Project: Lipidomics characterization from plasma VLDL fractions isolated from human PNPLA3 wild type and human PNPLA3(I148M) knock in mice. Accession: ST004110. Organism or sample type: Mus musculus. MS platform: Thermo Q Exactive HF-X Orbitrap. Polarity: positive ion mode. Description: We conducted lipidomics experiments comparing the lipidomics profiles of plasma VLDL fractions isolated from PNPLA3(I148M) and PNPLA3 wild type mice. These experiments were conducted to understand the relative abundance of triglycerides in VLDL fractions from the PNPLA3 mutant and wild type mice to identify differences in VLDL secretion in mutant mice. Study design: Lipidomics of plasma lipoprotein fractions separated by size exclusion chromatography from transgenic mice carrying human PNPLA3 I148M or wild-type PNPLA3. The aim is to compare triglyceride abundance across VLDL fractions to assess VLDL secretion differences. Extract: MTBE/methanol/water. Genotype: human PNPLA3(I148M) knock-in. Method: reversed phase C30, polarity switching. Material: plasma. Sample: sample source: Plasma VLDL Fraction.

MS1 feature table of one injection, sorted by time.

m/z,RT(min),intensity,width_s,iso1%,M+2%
294.228,19.80,1.2e5,14,-,-
243.182,19.80,1.1e5,15,-,-
333.240,19.80,9.8e4,6,-,-
295.151,19.80,9.7e4,12,-,-
364.305,19.82,1.5e5,27,-,-
562.575,19.82,1.4e5,15,-,-
746.661,19.82,1.3e5,8,-,-
230.248,19.82,1.2e5,22,-,-
301.126,19.82,1.2e5,10,-,-
497.424,19.82,1.1e5,11,-,-
210.085,19.85,1.5e5,20,-,-
325.260,19.86,1.5e5,6,-,-
265.132,19.86,1.4e5,19,-,-
265.003,19.87,1.4e5,40,-,-
369.261,19.87,1.2e5,11,-,-
283.070,19.87,1.1e5,12,-,-
923.711,19.89,2.1e5,11,71,-
266.148,19.89,1.6e5,21,-,-
258.156,19.89,1.5e5,10,-,-
354.285,19.89,1.3e5,11,-,-
407.335,19.89,1.3e5,10,-,-
240.153,19.89,1.3e5,46,-,-
873.695,19.89,1.2e5,5,-,-
229.105,19.90,1.5e5,54,-,-
311.208,19.90,1.3e5,6,-,-
419.315,19.90,1.1e5,9,-,-
892.740,19.92,1.5e5,8,-,-
343.154,19.92,1.2e5,14,-,-
224.176,19.93,2.9e5,158,-,-
248.112,19.93,1.2e5,11,-,-
689.643,19.95,1.8e5,144,-,-
286.238,19.95,1.6e5,47,-,-
261.242,19.95,1.4e5,39,-,-
335.219,19.95,1.4e5,24,-,-
447.345,19.95,1.3e5,11,-,-
215.139,19.95,1.3e5,6,-,-
743.678,19.95,1.2e5,9,-,-
288.130,19.95,1.2e5,6,-,-
633.630,19.96,2.4e5,115,-,-
899.711,19.96,2.3e5,7,72,-
299.219,19.96,1.4e5,5,-,-
740.701,19.96,1.4e5,22,-,-
323.219,19.96,1.3e5,25,-,-
672.526,19.96,1.2e5,32,-,-
277.069,19.98,1.9e5,8,-,-
357.152,19.98,1.5e5,9,-,-
224.879,19.98,1.5e5,14,-,-
224.159,19.98,1.3e5,5,-,-
203.150,19.98,1.2e5,11,-,-
279.093,19.99,2.3e5,299,-,-
659.604,19.99,2.3e5,290,-,-
717.614,19.99,2.2e5,137,-,-
761.672,19.99,1.8e5,36,-,-
243.182,19.99,1.6e5,12,-,-
381.340,19.99,1.5e5,38,-,-
365.192,19.99,1.4e5,23,-,-
373.183,19.99,1.3e5,54,-,-
296.207,19.99,1.0e5,5,-,-
409.312,20.01,3.4e5,160,-,-
1015.809,20.01,1.7e5,4,-,-
235.192,20.01,1.3e5,12,-,-
293.197,20.01,1.3e5,10,-,-
338.108,20.01,1.2e5,13,-,-
335.978,20.01,1.2e5,18,-,-
220.106,20.01,1.1e5,8,-,-
637.625,20.02,1.8e5,306,-,-
222.135,20.02,1.6e5,100,-,-
549.536,20.02,1.5e5,8,-,-
207.149,20.02,1.4e5,28,-,-
746.563,20.02,1.4e5,12,-,-
281.233,20.02,1.3e5,26,-,-
217.120,20.02,1.2e5,13,-,-
329.245,20.02,1.0e5,5,-,-
437.193,20.04,2.3e5,150,-,-
311.145,20.04,1.7e5,86,-,-
209.165,20.04,1.6e5,9,-,-
263.187,20.04,1.3e5,95,-,-
392.288,20.04,1.2e5,9,-,-
270.156,20.04,1.2e5,13,-,-
341.230,20.04,1.1e5,10,-,-
245.161,20.04,1.1e5,15,-,-
645.666,20.04,1.1e5,8,-,-
360.324,20.05,1.6e5,60,-,-
408.332,20.07,1.8e5,227,-,-
204.124,20.07,1.4e5,11,-,-
333.240,20.07,1.1e5,7,-,-
341.157,20.08,1.5e5,25,-,-
304.121,20.09,1.4e5,13,-,-
241.096,20.11,2.9e5,189,-,-
873.695,20.11,1.5e5,4,-,-
429.319,20.11,1.4e5,30,-,-
668.618,20.11,1.2e5,12,-,-
896.762,20.12,1.3e5,5,-,-
469.393,20.14,1.7e5,52,-,-
228.146,20.14,1.1e5,14,-,-
918.756,20.15,2.2e5,7,83,-
483.272,20.15,1.8e5,75,-,-
279.158,20.15,1.4e5,6,-,-
272.186,20.15,1.3e5,61,-,-
477.478,20.15,1.3e5,11,-,-
240.190,20.15,1.2e5,7,-,-
225.207,20.15,1.2e5,18,-,-
262.113,20.17,1.1e5,33,-,-
991.808,20.20,1.7e5,8,-,-
378.321,20.20,1.7e5,30,-,-
877.783,20.20,1.6e5,3,-,-
413.324,20.20,1.4e5,5,-,-
281.172,20.20,1.2e5,10,-,-
257.114,20.20,1.2e5,6,-,-
669.629,20.20,1.2e5,18,-,-
818.724,20.21,3.4e5,10,57,-
792.708,20.21,2.8e5,7,49,-
351.330,20.21,2.0e5,277,-,-
254.161,20.21,1.8e5,81,-,-
875.757,20.21,1.8e5,16,-,-
270.142,20.21,1.7e5,62,-,-
210.179,20.21,1.7e5,53,-,-
293.209,20.21,1.4e5,20,-,-
212.139,20.21,1.3e5,11,-,-
331.209,20.23,1.8e5,53,-,-
305.157,20.23,1.3e5,9,-,-
210.098,20.23,1.2e5,15,-,-
301.126,20.24,1.7e5,19,-,-
339.214,20.24,1.5e5,35,-,-
791.689,20.24,1.2e5,7,-,-
216.146,20.24,1.2e5,23,-,-
619.596,20.26,2.9e5,50,-,-
293.172,20.26,1.7e5,104,-,-
392.288,20.26,1.3e5,19,-,-
327.202,20.26,1.1e5,14,-,-
270.156,20.26,1.1e5,4,-,-
686.656,20.27,1.5e5,8,-,-
453.398,20.27,1.3e5,21,-,-
948.789,20.27,1.3e5,6,-,-
941.793,20.29,3.4e5,5,-,-
211.180,20.29,2.5e5,209,-,-
849.695,20.29,2.4e5,17,66,-
319.284,20.29,2.3e5,219,-,-
880.718,20.29,1.8e5,6,-,-
265.127,20.29,1.5e5,18,-,-
620.599,20.30,1.4e5,13,-,-
243.182,20.30,1.3e5,11,-,-
321.204,20.30,1.2e5,11,-,-
970.787,20.31,2.5e5,8,81,-
432.238,20.31,1.4e5,25,-,-
211.144,20.31,1.1e5,10,-,-
263.149,20.33,1.7e5,170,-,-
942.796,20.33,1.5e5,5,-,-
240.190,20.34,1.1e5,6,-,-
371.102,20.34,1.1e5,9,-,-
212.176,20.36,1.5e5,9,-,-
258.156,20.36,1.5e5,9,-,-
814.715,20.37,2.0e5,96,-,-
297.167,20.37,1.9e5,23,-,-
761.672,20.37,1.8e5,19,-,-
452.358,20.37,1.8e5,289,-,-
740.702,20.37,1.7e5,23,-,-
261.196,20.37,1.7e5,6,-,-
689.692,20.37,1.4e5,15,-,-
224.877,20.37,1.4e5,6,-,-
477.478,20.37,1.3e5,13,-,-
240.108,20.37,1.2e5,8,-,-
279.181,20.39,2.3e5,73,-,-
381.149,20.39,1.8e5,137,-,-
335.219,20.39,1.6e5,11,-,-
210.085,20.39,1.4e5,18,-,-
270.156,20.39,1.4e5,7,-,-
265.003,20.39,1.2e5,18,-,-
338.108,20.39,1.1e5,12,-,-
315.123,20.39,1.1e5,9,-,-
337.198,20.39,1.0e5,12,-,-
372.280,20.40,1.9e5,206,-,-
746.661,20.40,1.8e5,20,-,-
686.656,20.40,1.6e5,18,-,-
279.144,20.40,1.5e5,24,-,-
430.364,20.40,1.5e5,29,-,-
801.495,20.40,1.4e5,24,-,-
279.157,20.40,1.3e5,8,-,-
549.536,20.40,1.3e5,5,-,-
267.144,20.40,1.3e5,29,-,-
217.120,20.40,1.2e5,9,-,-
743.678,20.42,1.5e5,11,-,-
272.185,20.42,1.4e5,14,-,-
373.183,20.42,1.4e5,13,-,-
207.149,20.43,1.9e5,25,-,-
295.213,20.43,1.8e5,167,-,-
320.256,20.45,1.6e5,76,-,-
335.978,20.45,1.5e5,18,-,-
266.173,20.46,3.1e5,140,-,-
385.293,20.46,2.3e5,246,-,-
219.086,20.46,1.8e5,220,-,-
340.332,20.46,1.7e5,142,-,-
1017.825,20.47,3.4e5,5,84,-
931.917,20.47,2.7e5,6,74,-
268.176,20.47,2.2e5,393,-,-
420.332,20.47,1.6e5,34,-,-
204.124,20.47,1.3e5,7,-,-
235.191,20.47,1.3e5,14,-,-
707.492,20.47,1.1e5,6,-,-
941.792,20.49,3.0e5,6,67,-
